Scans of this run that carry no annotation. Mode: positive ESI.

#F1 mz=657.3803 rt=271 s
strong (>30%): 231.1721 419.2177 395.2099 410.2145 458.7406 500.2783 183.1508 467.7457 524.2863 211.1455

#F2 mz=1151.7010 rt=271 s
strong (>30%): 1151.6982
weak (<5%): 410.2536 682.3961 1052.6373 411.2552

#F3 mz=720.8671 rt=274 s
strong (>30%): 233.1297 261.1257 187.1088 424.1897
medium (5-30%): 129.1038 495.2276 623.3226 234.1343 136.0754 405.2165

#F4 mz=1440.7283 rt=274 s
strong (>30%): 1440.7267
medium (5-30%): 623.3226 495.2257 424.1903 624.3235 521.2424 233.1294 632.3070 261.1261 469.2488

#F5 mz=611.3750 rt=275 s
strong (>30%): 391.2229 439.7515 377.2264 391.7261 231.1723 496.2939 183.1512 86.0973 377.7279 537.3190

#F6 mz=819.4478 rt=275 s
strong (>30%): 819.4467 541.2823 470.2461 339.2043
medium (5-30%): 342.1874 410.2417 229.1017 688.3536 542.2838 478.2690

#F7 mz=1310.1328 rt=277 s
strong (>30%): 1310.1321 415.2363 718.3431
medium (5-30%): 605.2610 719.3489 690.3508 211.1441 416.2374 183.1497 534.2258

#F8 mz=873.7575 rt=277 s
strong (>30%): 188.0717 415.2363 183.1501 718.3412 205.0980 211.1445 605.2598 212.1045
medium (5-30%): 534.2222 416.2397

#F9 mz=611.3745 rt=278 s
strong (>30%): 391.2240 439.7498 377.7279 377.2274 391.7253 231.1720 537.3154 183.1492 440.2513
medium (5-30%): 86.0986

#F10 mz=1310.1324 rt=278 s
strong (>30%): 1310.1304 415.2367 718.3450 605.2593 690.3461
medium (5-30%): 719.3453 416.2381 211.1456 534.2225 183.1501

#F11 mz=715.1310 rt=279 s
strong (>30%): 314.1724 217.1192 183.1500
medium (5-30%): 110.0720 491.2272 586.3011 211.1444 473.2165 315.1766 604.3110

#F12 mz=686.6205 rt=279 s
strong (>30%): 314.1729 217.1184 183.1499 234.1243 472.2590 359.1719 120.0818 211.1470
medium (5-30%): 296.1615 490.2690

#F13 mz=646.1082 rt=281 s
strong (>30%): 251.1518 364.2357 217.1196 314.1738 183.1500 574.3724 211.1452
medium (5-30%): 110.0718 166.0598 376.2024

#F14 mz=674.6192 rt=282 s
strong (>30%): 365.1958 217.1193 314.1725 478.2790 110.0719
medium (5-30%): 251.1528 211.1448 183.1493 347.1860 223.1560

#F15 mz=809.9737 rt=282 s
strong (>30%): 258.1104 169.1347 230.1137 809.9726 197.1287 681.4202 801.4719 681.9231 342.2416 800.9610

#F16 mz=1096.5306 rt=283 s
strong (>30%): 688.4072 339.2045 410.2424 764.3330 689.4108 1042.4989
medium (5-30%): 1043.4963 355.0986 478.2686 1078.5159

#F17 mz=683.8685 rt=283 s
strong (>30%): 120.0818 371.1928 406.7120 613.3174 86.0975 295.1679 371.6942 403.1791 407.2125 182.0823

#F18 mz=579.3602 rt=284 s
strong (>30%): 365.1966 147.0778 478.2811 130.0512
medium (5-30%): 260.1624 347.1856 110.0722 366.1996 183.1520 211.1450

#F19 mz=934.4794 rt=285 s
strong (>30%): 339.2063 656.3136 688.4093 410.2441 344.1313 934.4774 183.1511
medium (5-30%): 689.4120 803.3828 478.2702

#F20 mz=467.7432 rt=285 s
strong (>30%): 120.0821 183.1510 171.0780 339.2065 219.0827
medium (5-30%): 211.1456 410.2446 86.0984 247.0769 132.1030

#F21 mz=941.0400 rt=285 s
strong (>30%): 941.0398 914.0239 913.5222 932.0338 931.5330 366.1329 441.3110 384.1439 914.5248 348.1231

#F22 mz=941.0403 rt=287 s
strong (>30%): 941.0408 913.5234 914.0229 366.1335 384.1438 441.3116 932.0348 931.5328 348.1222 336.1223

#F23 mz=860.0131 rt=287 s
strong (>30%): 860.0135 258.1111 169.1354 230.1159 730.9593 850.5063 851.0079 731.4612 197.1305 615.8774

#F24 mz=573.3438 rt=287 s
strong (>30%): 169.1351 230.1166 197.1301 258.1115 212.1051 86.0978 231.1730 240.1008 195.0787
medium (5-30%): 167.0830

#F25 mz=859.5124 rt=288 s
strong (>30%): 859.5126 258.1111 169.1357 230.1163 730.9604 197.1309 731.4615 851.0077 850.5065 437.2086

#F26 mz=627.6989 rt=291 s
strong (>30%): 136.0773 292.1320 181.0991 231.1729 421.1771
medium (5-30%): 169.1358 86.0978 197.1302 183.1514 275.1065

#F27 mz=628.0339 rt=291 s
strong (>30%): 136.0770 181.0990 292.1329
medium (5-30%): 421.1780 86.0978 231.1738 169.1354 275.1052 197.1317 183.1506

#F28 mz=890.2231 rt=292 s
strong (>30%): 341.1860 244.1320
medium (5-30%): 342.1899 300.1581 328.1542 475.2279 326.1743 171.1158 725.4259 154.0887

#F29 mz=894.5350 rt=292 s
strong (>30%): 328.1537 341.1865 171.1139 300.1592 475.2266 894.5349 725.4276 583.3312 154.0880 197.1304

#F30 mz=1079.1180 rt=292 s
strong (>30%): 1052.1010 1051.5995 642.2844 1052.6023 441.3127 385.1811 612.2747 357.1850 513.2402 367.1696

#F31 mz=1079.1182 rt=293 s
strong (>30%): 642.2842 1052.1023 1051.5996 612.2740 357.1856 441.3117 385.1808 1052.6028 513.2401 367.1698

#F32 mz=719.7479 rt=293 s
strong (>30%): 231.1735 357.1862 385.1805 367.1711 642.2838 612.2726 86.0984 327.1743 355.1713 230.1424

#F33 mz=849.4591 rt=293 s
strong (>30%): 341.1866 244.1320 365.1985
medium (5-30%): 478.2821 342.1888 120.0827 395.2351 147.0780 245.1348 526.2792

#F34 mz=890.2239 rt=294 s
strong (>30%): 341.1860 244.1319
medium (5-30%): 342.1890 583.3288 725.4283 475.2272 227.1052 120.0822 326.1767 314.1753

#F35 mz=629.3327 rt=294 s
strong (>30%): 120.0823 136.0768 295.1699 86.0978 182.0836
medium (5-30%): 578.2674 165.0572 619.2982 548.2609 373.1458

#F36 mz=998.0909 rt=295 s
strong (>30%): 998.0915 405.2191 534.2629 258.1116
medium (5-30%): 249.1628 441.3136 277.1584 136.0775 843.4716 882.5077

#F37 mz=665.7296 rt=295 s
strong (>30%): 136.0773 249.1629 231.1730 405.2189 258.1118 534.2623 86.0982 169.1358 292.1330 277.1581

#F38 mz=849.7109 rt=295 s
strong (>30%): 341.1859 244.1316 365.1972
medium (5-30%): 342.1887 478.2818 120.0821 110.0733 245.1336 366.2021 251.1528

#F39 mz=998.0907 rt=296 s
strong (>30%): 998.0912 405.2190 534.2620 258.1118 249.1627 441.3128
medium (5-30%): 277.1581 136.0776 421.1769 730.9604

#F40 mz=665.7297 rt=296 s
strong (>30%): 136.0773 249.1636 231.1730 258.1122 405.2179 86.0987 534.2629 277.1591 292.1316 197.1300

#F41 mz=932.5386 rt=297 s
strong (>30%): 932.5386 541.2869
medium (5-30%): 688.3577 470.2493 339.2071 801.4407 342.1876 410.2459 557.3153 689.3582

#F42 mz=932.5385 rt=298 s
strong (>30%): 932.5414 341.1855 470.2480 541.2873 339.2079 342.1885 688.3594
medium (5-30%): 801.4423 136.0785 410.2461

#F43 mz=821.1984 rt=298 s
strong (>30%): 341.1867 244.1329 251.1543 364.2379
medium (5-30%): 120.0826 342.1900 136.0782 263.1428 245.1324 223.1579

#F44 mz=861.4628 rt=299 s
strong (>30%): 328.2287 169.1361 341.1856 197.1303 244.1317 649.3317 649.8324 120.0827 136.0777 342.1844

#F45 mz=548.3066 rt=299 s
strong (>30%): 136.0776 339.2079 165.0570 182.0840 410.2460 86.0981 541.2889 120.0824 470.2494 342.1875

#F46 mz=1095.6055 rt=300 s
strong (>30%): 1095.6063 541.2880 801.4453 914.5299 688.3580
medium (5-30%): 470.2506 339.2074 410.2461 915.5306 802.4475

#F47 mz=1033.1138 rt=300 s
strong (>30%): 156.1408 604.3065 475.2628 1033.1143 347.2015 136.0769 319.2067
medium (5-30%): 605.3104 730.9625 441.3108

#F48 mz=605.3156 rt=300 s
strong (>30%): 120.0829 339.2070 410.2481 355.1027
medium (5-30%): 245.1888 183.1521 86.0977 211.1476 327.1045 325.0901

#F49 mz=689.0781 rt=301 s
strong (>30%): 156.1411 604.3080
medium (5-30%): 347.2025 475.2633 319.2062 231.1721 157.1438 183.1515 605.3082 136.0778

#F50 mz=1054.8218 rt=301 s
strong (>30%): 428.2233 136.0786 299.1763 292.1324 157.1360 244.0983 907.5052 928.5118 405.2214 185.1319

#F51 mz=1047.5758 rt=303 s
strong (>30%): 339.2101 656.3209 1047.5774 803.3915 916.4767 410.2476 801.5034 344.1346 585.2829 804.3963

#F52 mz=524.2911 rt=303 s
strong (>30%): 339.2100 183.1534 171.0797 219.0843 120.0833 410.2483 211.1486
medium (5-30%): 86.0994 132.1049 200.1060

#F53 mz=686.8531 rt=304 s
strong (>30%): 120.0831 339.2103 410.2472 86.0986 295.1709 355.1043
medium (5-30%): 211.1487 136.0788 199.1850 557.3236

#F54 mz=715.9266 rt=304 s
strong (>30%): 365.2026 478.2878 292.1354 188.0747 688.4272 205.1010 689.4288
medium (5-30%): 479.2910 366.2050 211.1494

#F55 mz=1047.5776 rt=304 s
strong (>30%): 339.2107 410.2493 803.3955 656.3214 916.4796 1047.5781 801.5026 344.1357 557.3176
medium (5-30%): 183.1536

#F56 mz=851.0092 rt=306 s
strong (>30%): 437.2134 169.1377 338.1426 409.2179 231.1757 550.2999 441.3177 211.1491
medium (5-30%): 183.1533 438.2167

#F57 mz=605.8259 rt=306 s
strong (>30%): 339.2112 182.0859 410.2499 183.1533 219.0844 136.0786 171.0811 165.0584 120.0839 86.0987

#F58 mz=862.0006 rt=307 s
strong (>30%): 862.0006
medium (5-30%): 437.2126 231.1760 409.2186 169.1375 338.1429 550.2995 441.3167 211.1489 183.1538

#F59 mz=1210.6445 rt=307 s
strong (>30%): 339.2109 916.4803 656.3209 803.3925 1029.5685 410.2503 1210.6396 917.4813 1030.5728 557.3209

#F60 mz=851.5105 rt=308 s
strong (>30%): 437.2131 169.1370 338.1429 409.2167 231.1753 441.3183 211.1481 550.3009 183.1528
medium (5-30%): 197.1329

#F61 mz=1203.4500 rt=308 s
strong (>30%): 1151.7189 730.9684 441.3174 539.3318 731.4689 231.1764 1117.2898 1152.7236 1094.6969 1117.6215

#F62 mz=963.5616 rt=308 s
strong (>30%): 136.0785 120.0837 169.1374 231.1757 197.1329 86.0988 583.3382 292.1353 183.1537 244.1339

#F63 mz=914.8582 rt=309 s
strong (>30%): 583.3371 475.2334 653.3759 227.1077 453.2556 326.1790 340.1702 342.1893 584.3402 455.2744

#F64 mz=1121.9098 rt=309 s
strong (>30%): 169.1374 197.1330 730.9662 441.3174 310.2199 731.4698 136.0786 292.1364 583.3380 421.1829

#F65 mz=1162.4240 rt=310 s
strong (>30%): 1151.7177 441.3162 730.9700 169.1371 731.4717 231.1745 197.1326 120.0833 475.2331 136.0789

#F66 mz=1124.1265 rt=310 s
strong (>30%): 169.1372 441.3175 730.9689 197.1327 310.2187 731.4705 136.0787 231.1760 1008.5677 213.1649

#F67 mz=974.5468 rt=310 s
strong (>30%): 365.2007 392.2025 478.2898 120.0839 491.2734 410.2103 244.1335 323.1789 136.0780 341.1878

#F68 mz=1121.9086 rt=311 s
strong (>30%): 169.1369 197.1332 136.0793 310.2193 120.0841 231.1757 441.3183 583.3355 730.9680 185.1691

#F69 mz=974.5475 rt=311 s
strong (>30%): 392.2007 365.2007 478.2890 120.0836 244.1346 323.1789 410.2133 491.2713 245.1344 226.1246

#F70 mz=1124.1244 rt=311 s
strong (>30%): 169.1381 197.1324 136.0787 731.4689 441.3167 730.9699 120.0839 231.1757 310.2192 744.0948

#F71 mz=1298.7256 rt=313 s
strong (>30%): 583.3339 475.2327 341.1883 227.1076 638.3611 1057.5576 584.3363 1032.6277 455.2728 326.1763

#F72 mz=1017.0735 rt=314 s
strong (>30%): 120.0838 136.0783 197.1332 583.3373 217.1383 169.1374 326.1778 231.1758 245.1339 395.2388

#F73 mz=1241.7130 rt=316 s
strong (>30%): 441.3188 1151.7181 1131.6006 649.3370 734.3890 864.4706 1131.0992 864.9722 730.9704 921.0132

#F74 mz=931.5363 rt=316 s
strong (>30%): 231.1764 649.3373 136.0789 143.1217 649.8380 169.1374 779.4155 233.1343 261.1302 613.8174

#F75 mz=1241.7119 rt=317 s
strong (>30%): 649.3382 1151.7186 441.3176 864.4677 730.9700 1131.5996 1131.0991 921.0150 807.9262 734.3900

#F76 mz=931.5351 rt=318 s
strong (>30%): 120.0834 136.0793 231.1747 649.3370 169.1373 197.1330 233.1337 143.1209 649.8412 183.1534

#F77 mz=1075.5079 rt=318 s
strong (>30%): 742.3890 742.8939 120.0837 136.0785 169.1377 197.1332 743.3915 730.9686 231.1754 526.2666

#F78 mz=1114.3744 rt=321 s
strong (>30%): 583.3357 475.2310 227.1090 326.1788 728.4072 1032.6317 1057.5571 455.2725 340.1705 638.3648

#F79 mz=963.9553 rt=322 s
strong (>30%): 120.0834 217.1381 136.0788 169.1368 245.1329 233.0999 187.1467 226.1231 231.1731 278.1565

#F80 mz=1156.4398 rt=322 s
strong (>30%): 233.1000 217.1389 245.1331 120.0836 231.1761 136.0789 1151.7169 169.1365 226.1598 197.1321

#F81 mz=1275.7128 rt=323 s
strong (>30%): 475.2321 583.3339 227.1069 1057.5587 638.3655 326.1758
medium (5-30%): 1032.6287 584.3376 455.2737 217.1382

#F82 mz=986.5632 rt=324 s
strong (>30%): 136.0778 120.0830 169.1371 231.1750 197.1320 211.1492 742.3839 292.1341 441.3158 86.0989

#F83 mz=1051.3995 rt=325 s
strong (>30%): 120.0836 233.1009 217.1377 136.0776 169.1376 197.1316 231.1737 261.0954 185.0955 245.1349

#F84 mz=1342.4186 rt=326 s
strong (>30%): 475.2305 583.3348 1057.5580
medium (5-30%): 326.1778 227.1074 1032.6245 638.3621 476.2351 1058.5586 584.3316

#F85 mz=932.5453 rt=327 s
strong (>30%): 136.0781 231.1739 914.5295 197.1317 169.1367 801.4474 183.1521 667.8538 668.3575 292.1355

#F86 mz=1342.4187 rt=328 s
strong (>30%): 475.2286 583.3334 1057.5503 326.1758 1058.5605 227.1071 584.3384
medium (5-30%): 638.3600 1032.6298 476.2348

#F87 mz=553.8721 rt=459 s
strong (>30%): 552.3674 551.3457 177.1166

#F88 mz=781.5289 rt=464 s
strong (>30%): 781.5281

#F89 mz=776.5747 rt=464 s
strong (>30%): 133.0871 776.5851 177.1123 89.0585 221.1378

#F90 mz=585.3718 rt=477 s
strong (>30%): 585.3730
medium (5-30%): 558.0188 144.0788 133.0852

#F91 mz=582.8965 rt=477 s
strong (>30%): 177.1107 89.0613

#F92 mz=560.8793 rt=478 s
strong (>30%): 377.2177

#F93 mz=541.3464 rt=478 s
strong (>30%): 541.3464
medium (5-30%): 133.0869
weak (<5%): 177.1105 365.1046 89.0596 283.2629

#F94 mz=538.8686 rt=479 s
strong (>30%): 177.1120 89.0593

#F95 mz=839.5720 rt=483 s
strong (>30%): 839.5707

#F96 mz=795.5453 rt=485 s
strong (>30%): 795.5434
weak (<5%): 133.0881

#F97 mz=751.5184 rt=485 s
strong (>30%): 751.5174
weak (<5%): 751.4012

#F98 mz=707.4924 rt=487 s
strong (>30%): 707.4917
weak (<5%): 184.0724

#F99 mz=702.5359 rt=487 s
strong (>30%): 133.0858 177.1096 184.0743 685.5007

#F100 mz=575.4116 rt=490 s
strong (>30%): 575.4139
medium (5-30%): 519.2629
weak (<5%): 520.2618

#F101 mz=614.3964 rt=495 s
strong (>30%): 614.3928
weak (<5%): 146.9853

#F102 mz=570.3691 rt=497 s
strong (>30%): 570.3678
medium (5-30%): 133.0863
weak (<5%): 377.2192

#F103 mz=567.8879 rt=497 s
strong (>30%): 310.3109 282.2802 309.3293 281.2952
medium (5-30%): 365.1071

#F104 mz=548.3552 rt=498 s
strong (>30%): 548.3533
weak (<5%): 177.1117 133.0844 333.1928

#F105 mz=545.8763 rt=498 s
strong (>30%): 333.1828

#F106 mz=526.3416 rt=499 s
strong (>30%): 526.3400
medium (5-30%): 166.0906

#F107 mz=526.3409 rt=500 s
strong (>30%): 526.3401
medium (5-30%): 525.2772

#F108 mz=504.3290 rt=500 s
strong (>30%): 504.3274
weak (<5%): 377.2264

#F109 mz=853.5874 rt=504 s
strong (>30%): 853.5869

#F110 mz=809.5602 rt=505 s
strong (>30%): 809.5611
weak (<5%): 184.0737 365.1026 135.0034

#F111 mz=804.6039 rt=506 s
strong (>30%): 133.0865 177.1083 184.0710 89.0598 804.6082

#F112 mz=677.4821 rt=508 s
strong (>30%): 677.4813
weak (<5%): 352.1587

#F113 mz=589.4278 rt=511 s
strong (>30%): 589.4297
medium (5-30%): 587.5482
weak (<5%): 237.9931

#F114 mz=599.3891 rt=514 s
strong (>30%): 599.3886

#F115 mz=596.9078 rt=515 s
strong (>30%): 89.0596 166.0910

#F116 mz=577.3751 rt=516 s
strong (>30%): 577.3730
weak (<5%): 144.0789 133.0838

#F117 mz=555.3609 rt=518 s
strong (>30%): 555.3646
medium (5-30%): 553.2574
weak (<5%): 89.0600

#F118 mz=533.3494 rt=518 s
strong (>30%): 533.3477
weak (<5%): 133.0828

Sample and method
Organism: Bos taurus (cow) with fermenting bacteria
Acquired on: maXis
Preparation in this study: Ethanol-water extraction (FoodOmics protocol); C18 reverse-phase UHPLC, Bruker maXis Impact HD, ESI positive, MS and MS/MS; sulfadimethoxine internal standard.
This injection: method: C18 reverse phase, positive ESI, maXis Impact; brand: Kroger; extract: ethanol-water (19:1); material: yogurt
Study: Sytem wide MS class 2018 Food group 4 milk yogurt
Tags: yogurt, milk, food, GFOP
Repository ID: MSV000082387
